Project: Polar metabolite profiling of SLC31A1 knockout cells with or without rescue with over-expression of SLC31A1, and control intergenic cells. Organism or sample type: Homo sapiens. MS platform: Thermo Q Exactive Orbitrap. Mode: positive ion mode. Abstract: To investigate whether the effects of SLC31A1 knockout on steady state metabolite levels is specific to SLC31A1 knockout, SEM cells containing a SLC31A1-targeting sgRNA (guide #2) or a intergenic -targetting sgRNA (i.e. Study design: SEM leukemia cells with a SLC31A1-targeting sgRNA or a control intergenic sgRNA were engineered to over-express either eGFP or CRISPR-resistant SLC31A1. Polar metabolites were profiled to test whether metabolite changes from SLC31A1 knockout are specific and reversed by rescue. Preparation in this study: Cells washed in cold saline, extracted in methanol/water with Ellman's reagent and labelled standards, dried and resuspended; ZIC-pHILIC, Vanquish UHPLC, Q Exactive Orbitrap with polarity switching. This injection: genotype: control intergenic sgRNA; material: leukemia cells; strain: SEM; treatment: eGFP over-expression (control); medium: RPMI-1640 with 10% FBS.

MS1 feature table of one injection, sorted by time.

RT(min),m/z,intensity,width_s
2.17,219.124,2.1e6,10
2.17,198.098,2.1e6,10
2.17,259.130,2.1e6,10
2.17,223.119,2.1e6,10
2.17,141.077,2.0e6,16
2.17,247.130,2.0e6,10
2.17,183.088,1.9e6,14
2.17,209.140,1.9e6,10
2.17,190.119,1.9e6,11
2.17,187.098,1.8e6,14
2.17,193.163,1.8e6,13
2.17,115.123,1.8e6,18
2.17,113.082,1.8e6,8
2.17,182.092,1.8e6,13
2.17,236.114,1.7e6,16
2.17,210.135,1.7e6,14
2.17,287.133,1.7e6,8
2.17,182.129,1.7e6,14
2.17,191.129,1.7e6,18
2.17,250.130,1.7e6,14
2.17,238.130,1.7e6,8
2.17,245.114,1.6e6,8
2.17,359.166,1.6e6,18
2.17,273.146,1.6e6,11
2.17,168.077,1.6e6,14
2.17,235.130,1.6e6,10
2.17,221.103,1.6e6,10
2.17,185.103,1.6e6,18
2.17,263.135,1.6e6,6
2.17,244.119,1.6e6,13
2.17,141.102,1.5e6,18
2.17,173.082,1.5e6,16
2.17,243.135,1.5e6,14
2.17,162.102,1.5e6,16
2.17,249.146,1.5e6,11
2.17,71.060,1.5e6,10
2.17,233.115,1.5e6,10
2.17,261.146,1.4e6,10
2.17,188.103,1.4e6,8
2.17,196.108,1.4e6,16
2.17,158.129,1.4e6,8
2.17,224.114,1.4e6,14
2.17,164.118,1.4e6,22
2.17,305.157,1.4e6,8
2.17,389.189,1.4e6,13
2.17,186.124,1.4e6,8
2.17,225.134,1.4e6,30
2.17,214.109,1.4e6,14
2.17,142.061,1.4e6,26
2.17,180.088,1.4e6,16
2.17,146.092,1.4e6,18
2.17,230.140,1.4e6,10
2.17,274.151,1.3e6,13
2.17,262.130,1.3e6,8
2.17,248.114,1.3e6,13
2.17,224.078,1.3e6,16
2.17,271.130,1.3e6,13
2.17,197.140,1.3e6,16
2.17,155.118,1.3e6,14
2.17,226.130,1.3e6,11
2.17,236.150,1.3e6,14
2.17,155.081,1.3e6,35
2.17,204.088,1.2e6,13
2.17,199.119,1.2e6,16
2.17,222.098,1.2e6,8
2.17,194.092,1.2e6,13
2.17,221.140,1.2e6,16
2.17,252.145,1.2e6,13
2.17,245.151,1.2e6,14
2.17,235.119,1.2e6,13
2.17,221.114,1.2e6,8
2.17,264.145,1.2e6,13
2.17,277.141,1.2e6,30
2.17,212.114,1.2e6,13
2.17,219.099,1.2e6,8
2.17,224.150,1.2e6,35
2.17,256.130,1.2e6,8
2.17,300.157,1.1e6,11
2.17,394.241,1.1e6,10
2.17,445.053,1.1e6,8
2.17,260.151,1.1e6,13
2.17,275.161,1.1e6,30
2.17,237.134,1.1e6,35
2.17,288.157,1.1e6,10
2.17,291.156,1.1e6,13
2.17,230.103,1.1e6,8
2.17,275.125,1.1e6,8
2.17,274.141,1.1e6,16
2.17,170.128,1.1e6,22
2.17,207.088,1.1e6,14
2.17,171.088,1.1e6,14
2.17,157.108,1.0e6,13
2.17,268.140,1.0e6,11
2.17,86.096,1.0e6,29
2.17,182.104,1.0e6,14
2.17,117.102,1.0e6,19
2.17,152.093,1.0e6,16
2.17,312.157,1.0e6,6
2.17,257.114,9.9e5,11
2.17,227.114,9.9e5,18
